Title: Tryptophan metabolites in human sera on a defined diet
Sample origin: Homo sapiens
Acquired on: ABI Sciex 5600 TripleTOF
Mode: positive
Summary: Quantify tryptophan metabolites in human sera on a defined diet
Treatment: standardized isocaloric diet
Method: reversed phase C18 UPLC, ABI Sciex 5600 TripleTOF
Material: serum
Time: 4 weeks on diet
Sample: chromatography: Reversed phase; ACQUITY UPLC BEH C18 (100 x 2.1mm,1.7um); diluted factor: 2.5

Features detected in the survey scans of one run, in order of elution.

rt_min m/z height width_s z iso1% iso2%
7.71 130.098 1.8e2 9 - - -
7.71 150.142 1.7e2 67 - - -
7.71 154.103 1.6e2 16 - - -
7.71 132.015 1.5e2 25 - - -
7.71 86.066 1.4e2 14 - - -
7.71 104.017 1.4e2 53 - - -
7.71 144.116 1.3e2 16 - - -
7.71 186.005 1.3e2 34 - - -
7.71 144.079 1.1e2 69 - - -
7.71 138.991 1.1e2 23 - - -
7.71 163.127 1.1e2 30 - - -
7.71 102.962 1.0e2 41 - - -
7.71 100.084 1.0e2 46 - - -
7.71 135.056 9.6e1 21 - - -
7.71 125.073 9.2e1 14 - - -
7.71 116.983 8.4e1 30 - - -
7.71 135.958 8.0e1 46 - - -
7.71 158.169 6.9e1 32 - - -
7.71 127.087 6.2e1 23 - - -
7.75 183.096 1.9e2 18 - - -
7.75 131.980 1.2e2 23 - - -
7.75 239.263 1.1e2 37 - - -
7.78 241.133 2.8e2 21 - - -
7.78 223.156 2.2e2 14 - - -
7.78 355.149 1.8e2 16 - - -
7.78 199.116 1.6e2 25 - - -
7.78 205.081 1.4e2 21 - - -
7.78 195.144 1.3e2 16 - - -
7.78 203.074 1.2e2 39 - - -
7.78 209.101 9.9e1 28 - - -
7.82 241.168 3.5e2 21 - - -
7.82 239.153 3.5e2 16 - - -
7.82 199.154 1.8e2 14 - - -
7.82 87.949 8.9e1 53 - - -
7.86 170.135 1.9e2 9 - - -
7.86 81.943 6.9e1 46 - - -
7.90 166.102 5.3e2 16 - - -
7.90 197.136 5.3e2 11 - - -
7.90 121.111 4.9e2 9 - - -
7.90 172.151 4.4e2 9 - - -
7.90 269.170 2.6e2 18 - - -
7.90 341.135 2.6e2 32 - - -
7.90 371.145 2.5e2 44 - - -
7.90 327.181 2.0e2 21 - - -
7.90 279.152 1.6e2 11 - - -
7.90 457.355 1.6e2 11 - - -
7.90 281.168 1.3e2 18 - - -
7.90 120.091 1.3e2 16 - - -
7.90 59.052 7.5e1 80 - - -
7.90 143.095 6.2e1 32 - - -
7.90 56.014 4.6e1 41 - - -
7.94 145.943 5.4e2 46 - - -
7.94 115.974 4.9e2 34 - - -
7.94 136.074 4.7e2 44 - - -
7.94 251.154 4.7e2 14 - - -
7.94 113.973 4.5e2 14 - - -
7.94 391.332 4.4e2 18 - - -
7.94 99.977 4.0e2 11 - - -
7.94 219.197 3.8e2 39 - - -
7.94 236.964 3.8e2 37 - - -
7.94 100.965 3.4e2 39 - - -
7.94 114.981 3.2e2 62 - - -
7.94 220.135 3.1e2 34 - - -
7.94 221.176 2.7e2 14 - - -
7.94 253.172 2.7e2 16 - - -
7.94 384.345 2.5e2 28 - - -
7.94 279.188 2.5e2 14 - - -
7.94 295.186 2.4e2 30 - - -
7.94 140.082 2.3e2 14 - - -
7.94 127.051 2.3e2 46 - - -
7.94 174.094 2.2e2 11 - - -
7.94 90.954 2.2e2 14 - - -
7.94 161.027 2.2e2 14 - - -
7.94 128.981 2.1e2 11 - - -
7.94 157.981 2.0e2 168 - - -
7.94 171.097 1.9e2 18 - - -
7.94 160.978 1.6e2 21 - - -
7.94 218.125 1.6e2 14 - - -
7.94 122.974 1.5e2 51 - - -
7.94 137.075 1.5e2 32 - - -
7.94 158.132 1.5e2 28 - - -
7.94 221.139 1.4e2 67 - - -
7.94 110.069 1.4e2 28 - - -
7.94 375.243 1.2e2 16 - - -
7.94 372.144 1.2e2 25 - - -
7.94 270.309 1.2e2 48 - - -
7.94 147.128 1.2e2 90 - - -
7.94 91.511 1.1e2 14 - - -
7.94 177.072 1.1e2 44 - - -
7.94 125.976 1.0e2 32 - - -
7.94 113.070 9.8e1 37 - - -
7.94 105.963 8.5e1 18 - - -
7.94 84.951 8.5e1 18 - - -
7.94 102.021 8.3e1 51 - - -
7.94 202.129 7.8e1 34 - - -
7.94 349.225 6.9e1 21 - - -
7.94 100.940 6.5e1 21 - - -
7.94 113.116 5.9e1 18 - - -
7.97 229.167 2.7e2 18 - - -
7.97 196.933 1.4e2 23 - - -
